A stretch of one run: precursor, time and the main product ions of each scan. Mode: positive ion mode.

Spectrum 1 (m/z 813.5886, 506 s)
strong (>30%): 633.6374 795.6898
medium (5-30%): 184.0731 264.2689 265.2722 615.6281 632.6347 651.6478
weak (<5%): 614.6230 794.6881

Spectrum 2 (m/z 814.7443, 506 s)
strong (>30%): 634.6443 796.6948
medium (5-30%): 184.0731 264.2691 265.2722 616.6316 632.6334 633.6391 652.6599
weak (<5%): 615.6286

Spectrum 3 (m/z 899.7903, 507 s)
strong (>30%): 841.7162 899.7899
medium (5-30%): 184.0725 632.6371 714.6532 794.6793 812.6912 839.6784
weak (<5%): 650.6392 882.7412

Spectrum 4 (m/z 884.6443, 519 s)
strong (>30%): 339.2906 423.3820 687.6241 705.6374
medium (5-30%): 825.5702 866.7382
weak (<5%): 184.0763 313.2762 686.6746 704.6880

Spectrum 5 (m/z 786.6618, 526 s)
strong (>30%): 392.2925 395.3525 645.6187
medium (5-30%): 397.3668 518.3605 768.6281
weak (<5%): 184.0726 294.3156 307.3000 390.2759

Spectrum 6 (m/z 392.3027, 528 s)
strong (>30%): 149.0224 150.0253
medium (5-30%): 167.0339 168.0367 279.1602 280.1612
weak (<5%): 71.0864 113.1336 121.0264 262.1516

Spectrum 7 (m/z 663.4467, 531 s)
strong (>30%): 607.3896 663.4502
medium (5-30%): 439.2036 495.2663 551.3286
weak (<5%): 327.0727 341.3083 342.3097 383.1446 645.6419

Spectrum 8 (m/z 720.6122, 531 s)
strong (>30%): 605.5508 720.6027
medium (5-30%): 184.0718 283.2828 310.3096 313.2743 421.3304 423.3438 601.5241
weak (<5%): 282.2794

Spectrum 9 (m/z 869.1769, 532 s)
strong (>30%): 184.0726 844.6832 845.6786 866.6602 867.6679 869.1804
medium (5-30%): 684.5926 685.5995 808.5917 809.5899

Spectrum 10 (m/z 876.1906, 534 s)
strong (>30%): 690.6492 858.6959 859.6960 870.6975 871.7108
medium (5-30%): 184.0714 576.5117 689.6471 691.6492 817.6293

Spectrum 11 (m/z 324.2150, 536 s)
strong (>30%): 149.0228 205.0878 279.1633 324.2170
medium (5-30%): 109.0643 113.0564 289.1599
weak (<5%): 307.2325

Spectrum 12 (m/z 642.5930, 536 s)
strong (>30%): 607.5650
medium (5-30%): 341.3051 642.6024
weak (<5%): 313.2893 369.3415 625.4890 625.5844

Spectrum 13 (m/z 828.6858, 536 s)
strong (>30%): 828.6814
medium (5-30%): 184.0727 687.6276 810.6821
weak (<5%): 264.2690 618.6158 630.6213 648.6292 666.6400 826.0118

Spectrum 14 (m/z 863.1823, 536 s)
strong (>30%): 184.0736 573.4922 827.6929 844.6833 845.6898 858.6929 859.6965 863.1726
medium (5-30%): 547.4770 827.7217

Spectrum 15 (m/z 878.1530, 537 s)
strong (>30%): 577.5226 578.5235 604.5341 878.1649
medium (5-30%): 576.4887 603.5391 691.6421 692.6448 819.6748 874.6051

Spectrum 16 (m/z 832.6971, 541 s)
strong (>30%): 691.6500
medium (5-30%): 689.6401 690.6483
weak (<5%): 184.0724

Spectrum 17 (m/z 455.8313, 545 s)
strong (>30%): 321.2093 455.8344
medium (5-30%): 407.3215
weak (<5%): 124.9975 162.9435 163.0130 314.7039 339.2181 445.2787

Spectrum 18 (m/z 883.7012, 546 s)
strong (>30%): 872.7122 883.6969
medium (5-30%): 184.0726 835.6152 873.7169
weak (<5%): 504.3481 689.6423 711.6257

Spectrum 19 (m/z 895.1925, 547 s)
strong (>30%): 711.6265 835.6194 836.6217 895.1931
medium (5-30%): 146.9799 689.6481 690.6498 712.6279
weak (<5%): 891.8354

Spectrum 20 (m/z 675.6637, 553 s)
strong (>30%): 640.6293
medium (5-30%): 360.3528 675.6663
weak (<5%): 658.6390

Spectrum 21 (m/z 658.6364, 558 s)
strong (>30%): 640.6273 658.6443
medium (5-30%): 360.3488

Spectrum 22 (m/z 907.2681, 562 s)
strong (>30%): 907.2604
medium (5-30%): 429.0866 430.0977
weak (<5%): 341.0116 355.0701 356.0679 430.0835 607.5499 895.7142 896.6849

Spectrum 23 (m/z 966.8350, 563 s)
strong (>30%): 948.8148 966.8253
medium (5-30%): 264.2651 530.5214 548.5407 931.7620
weak (<5%): 566.5430 894.6995 908.7239 948.8965

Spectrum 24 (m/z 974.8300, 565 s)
strong (>30%): 974.8380
medium (5-30%): 873.7155
weak (<5%): 184.0730 264.2678 530.5294 532.5430 548.5355 872.7086 887.7272 892.6713

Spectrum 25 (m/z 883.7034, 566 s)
strong (>30%): 872.7065
medium (5-30%): 184.0712 601.5235 711.6315 835.6265 865.7651 873.7154
weak (<5%): 624.5165 689.6466 824.5943

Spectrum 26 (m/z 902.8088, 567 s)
strong (>30%): 603.5303 844.6793 902.8046
medium (5-30%): 184.0728 717.6789 894.6991 895.6957
weak (<5%): 601.5127 605.5411 896.7026

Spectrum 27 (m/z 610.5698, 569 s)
strong (>30%): 264.2662 574.5538 592.5662 610.5760
medium (5-30%): 252.2674 282.2783 309.2784 337.3105 562.5511
weak (<5%): 575.5062

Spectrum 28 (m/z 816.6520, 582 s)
strong (>30%): 519.4410 521.4564 545.4568 571.4727 573.4881 599.5042 799.6823
medium (5-30%): 517.4257 575.5031 601.5198

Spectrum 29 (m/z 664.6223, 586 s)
strong (>30%): 608.3947 646.6136 664.6165
medium (5-30%): 264.2663 495.2672 496.2712 549.4885 552.3284 628.6159 646.6594

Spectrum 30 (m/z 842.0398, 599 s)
strong (>30%): 184.0715
medium (5-30%): 422.4316 423.4388 575.5263 823.6897 823.7383 839.0265
weak (<5%): 523.4695

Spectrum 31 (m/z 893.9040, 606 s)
strong (>30%): 88.1116 89.1160 825.6982 828.6631
medium (5-30%): 549.5001 578.5224 835.6096 858.6884 876.7721 890.8391

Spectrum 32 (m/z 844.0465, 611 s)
strong (>30%): 184.0730
medium (5-30%): 573.4896 659.5983 689.6478 842.0062
weak (<5%): 547.4663 571.4845 575.5153 659.5673 659.6180

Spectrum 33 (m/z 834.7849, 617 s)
strong (>30%): 535.4718 537.4880 549.4876 561.4882 563.5031 575.5038
medium (5-30%): 547.4717 577.5187 589.5197 817.7271

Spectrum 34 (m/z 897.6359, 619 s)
strong (>30%): 551.5034 552.5062 624.5059 880.7421
medium (5-30%): 311.2371 312.2414 313.2709 599.5043 600.5049 623.5007

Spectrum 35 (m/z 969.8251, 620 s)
strong (>30%): 88.1116
medium (5-30%): 89.1152
weak (<5%): 601.5233 741.6422 827.7019

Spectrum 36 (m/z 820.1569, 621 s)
strong (>30%): 521.4464 547.4855 549.4871 575.4967
medium (5-30%): 184.0739 185.0694 519.4478 523.4478 547.4649 634.5616

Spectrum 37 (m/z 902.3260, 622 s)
strong (>30%): 601.5211 602.5240 603.5306 604.5394
medium (5-30%): 605.5430 884.7808 885.7848
weak (<5%): 184.0734 265.2537 902.3297

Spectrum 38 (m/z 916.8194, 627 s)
strong (>30%): 611.8788 612.8847 613.8910 916.8175
medium (5-30%): 614.8921
weak (<5%): 59.0621 610.8722

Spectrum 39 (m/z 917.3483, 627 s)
strong (>30%): 612.8838 613.8911 917.3447
medium (5-30%): 611.8785 614.8941
weak (<5%): 610.9308 914.4168

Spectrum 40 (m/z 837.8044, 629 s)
strong (>30%): 538.4911 563.5033 564.5070 578.5223
medium (5-30%): 537.4860 550.4913 551.5007 552.5065 566.5234 577.5195

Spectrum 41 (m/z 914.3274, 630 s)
strong (>30%): 914.3294
medium (5-30%): 601.5176 609.8680 610.8728 611.8788 612.8870 615.5309 617.5476 897.7882
weak (<5%): 613.8934

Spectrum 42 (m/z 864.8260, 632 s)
strong (>30%): 564.5084 565.5128 566.5232 567.5251 576.5062 577.5116 578.5233 579.5251 590.5215 591.5251

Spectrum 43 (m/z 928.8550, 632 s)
strong (>30%): 603.5331 604.5397 605.5430 628.5388 629.5454 631.5613 911.8020
medium (5-30%): 578.5228 627.5339 655.5560

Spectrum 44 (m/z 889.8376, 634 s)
strong (>30%): 589.5184 590.5221 591.5327 592.5377 601.5190 602.5216 604.5364
medium (5-30%): 576.5045 616.5380 872.7750

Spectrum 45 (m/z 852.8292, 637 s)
strong (>30%): 552.5071 553.5103 578.5231 579.5254
medium (5-30%): 551.5020 577.5200
weak (<5%): 550.4908 580.5397 581.5375 835.7678

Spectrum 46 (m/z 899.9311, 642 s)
strong (>30%): 599.5079 600.5084 601.5168 602.5219 882.7610
medium (5-30%): 184.0721 578.5252 603.5319 604.5385 617.5494

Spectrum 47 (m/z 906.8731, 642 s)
strong (>30%): 604.5352 605.5411 606.5482 607.5527
medium (5-30%): 603.5286 608.5615 609.5625 632.5683 633.5674 889.8063

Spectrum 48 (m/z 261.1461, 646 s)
strong (>30%): 98.9766 226.1950
medium (5-30%): 140.0038 158.9909 178.0588 201.0470 201.0588 201.0790

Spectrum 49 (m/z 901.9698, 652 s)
strong (>30%): 601.5186 602.5217 603.5342 604.5362
medium (5-30%): 184.0724 884.7688
weak (<5%): 185.0754 600.5068 866.7735

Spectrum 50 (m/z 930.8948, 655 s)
strong (>30%): 601.5184 603.5339 629.5499 631.5650 633.5809
medium (5-30%): 605.5487 872.7107 913.8209
weak (<5%): 657.5779 927.8798

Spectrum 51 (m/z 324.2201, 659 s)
strong (>30%): 149.0217 205.0870 279.1580 324.2167
medium (5-30%): 307.1965
weak (<5%): 101.0571 151.0942 282.9520 306.2856 307.2584

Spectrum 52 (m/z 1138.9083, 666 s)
strong (>30%): 502.2903 1138.9149
medium (5-30%): 752.5560
weak (<5%): 339.2896 414.2721 459.2485

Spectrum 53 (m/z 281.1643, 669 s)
strong (>30%): 149.0224 150.0253 151.0266
medium (5-30%): 206.0894 207.0907 281.1641
weak (<5%): 121.0263 122.0320 123.0329 205.0855

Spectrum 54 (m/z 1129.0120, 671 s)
strong (>30%): 855.7464 1129.0134
medium (5-30%): 573.4921 575.5013 577.5181 829.7292
weak (<5%): 599.4977 601.5162 831.7391 1112.0006

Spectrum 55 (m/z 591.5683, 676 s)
strong (>30%): 591.5721
weak (<5%): 57.0695 573.3708 574.4042

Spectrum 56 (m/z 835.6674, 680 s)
strong (>30%): 835.6735
medium (5-30%): 536.5484 562.5634 776.5975
weak (<5%): 535.5518 561.5558 589.5974 652.5984 748.5018 775.5375

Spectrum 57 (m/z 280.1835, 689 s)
strong (>30%): 149.0228 150.0260
medium (5-30%): 205.0852 206.0887
weak (<5%): 93.0339 121.0281 122.0311

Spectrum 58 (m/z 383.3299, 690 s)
strong (>30%): 301.1412 383.3292
weak (<5%): 103.1304 104.9925 301.2133

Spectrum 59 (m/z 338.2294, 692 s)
strong (>30%): 59.0619 60.0819
medium (5-30%): 60.0651 88.1120 149.0249 256.2536 279.1704 296.1678 303.3079 321.3074

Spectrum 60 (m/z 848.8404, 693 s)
strong (>30%): 549.4869 575.5025 577.5191
medium (5-30%): 549.5593 551.4987 603.5317
weak (<5%): 576.5057 663.6192 790.6313 831.7377

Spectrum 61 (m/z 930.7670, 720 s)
strong (>30%): 872.7139 930.7600
medium (5-30%): 184.0721 603.5386 631.5637
weak (<5%): 605.5432 629.5581 630.5516 633.5799 895.6811

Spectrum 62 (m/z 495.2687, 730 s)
strong (>30%): 413.2657
medium (5-30%): 407.4085 477.2327 478.4806 495.2649
weak (<5%): 102.1273 301.1393 406.4026 424.4316 477.4718

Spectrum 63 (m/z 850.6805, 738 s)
strong (>30%): 551.5012 577.5176 850.6727
medium (5-30%): 576.5074
weak (<5%): 549.4865 550.4892 552.5026 575.5035 578.5211 579.5291

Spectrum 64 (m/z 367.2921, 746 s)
strong (>30%): 88.1123 89.1155
weak (<5%): 280.0951 301.1417 322.3110

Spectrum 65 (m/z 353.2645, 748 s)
strong (>30%): 74.0977 353.2598
medium (5-30%): 75.1006
weak (<5%): 84.0808 88.1112 127.0830 210.0773 211.1014 227.0530 248.9788

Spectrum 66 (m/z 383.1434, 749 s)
strong (>30%): 301.1409
medium (5-30%): 383.1465
weak (<5%): 300.1897

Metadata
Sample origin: Mus musculus
Study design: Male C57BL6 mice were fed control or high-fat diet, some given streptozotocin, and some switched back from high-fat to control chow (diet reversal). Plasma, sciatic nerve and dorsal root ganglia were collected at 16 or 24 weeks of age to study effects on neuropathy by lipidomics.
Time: 24 weeks of age
Treatment: high-fat diet, diet reversed to control
Strain: C57BL/6
Material: sciatic nerve
Project: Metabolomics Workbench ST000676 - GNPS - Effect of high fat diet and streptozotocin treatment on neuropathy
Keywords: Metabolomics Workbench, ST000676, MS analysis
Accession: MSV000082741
